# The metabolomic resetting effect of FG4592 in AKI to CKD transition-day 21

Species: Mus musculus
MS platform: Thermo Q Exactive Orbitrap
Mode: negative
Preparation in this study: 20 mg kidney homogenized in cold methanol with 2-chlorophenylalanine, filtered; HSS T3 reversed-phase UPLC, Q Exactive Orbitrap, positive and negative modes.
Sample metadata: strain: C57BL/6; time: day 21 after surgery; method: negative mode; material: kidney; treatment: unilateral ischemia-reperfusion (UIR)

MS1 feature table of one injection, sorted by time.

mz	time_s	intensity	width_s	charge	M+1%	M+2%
156.102	412	3.6e4	16	-	-	-
331.003	413	3.2e4	3	-	-	-
415.162	413	3.7e4	3	-	-	-
173.045	413	3.6e4	103	-	-	-
274.167	413	7.5e4	9	-	-	-
218.996	413	3.5e4	5	-	-	-
112.984	414	5.6e5	11	-	-	-
137.023	414	2.7e5	11	-	-	-
203.001	414	6.3e4	3	-	-	-
317.125	414	3.2e4	3	-	-	-
202.017	414	3.2e5	4	1	7	-
200.092	414	6.7e4	22	-	-	-
161.071	414	3.8e4	4	-	-	-
260.024	415	3.1e4	4	-	-	-
96.959	415	2.6e4	12	-	-	-
109.003	416	3.1e5	13	-	-	-
214.108	416	5.9e4	4	-	-	-
230.997	416	5.4e4	4	-	-	-
268.029	416	1.7e5	3	1	13	-
243.036	416	3.6e4	18	-	-	-
164.071	417	4.9e5	25	-	-	-
151.025	417	3.3e5	30	-	-	-
347.172	418	2.6e4	7	-	-	-
363.167	418	5.2e4	12	-	-	-
261.135	418	5.4e4	9	-	-	-
311.928	418	2.7e4	4	-	-	-
279.081	419	3.6e4	3	-	-	-
375.120	419	3.3e4	6	-	-	-
514.300	419	3.1e4	2	-	-	-
313.087	420	3.9e4	3	-	-	-
426.163	421	2.9e4	9	-	-	-
243.044	421	4.9e5	3	1	10	4
197.030	421	8.2e4	16	-	-	-
239.997	421	6.1e4	3	-	-	-
333.029	422	7.4e4	3	-	-	-
418.209	422	2.1e5	3	1	24	-
481.205	422	2.9e4	3	-	-	-
226.027	422	1.3e5	5	1	14	38
242.140	423	3.8e5	4	1	14	-
296.980	423	9.1e4	5	-	-	-
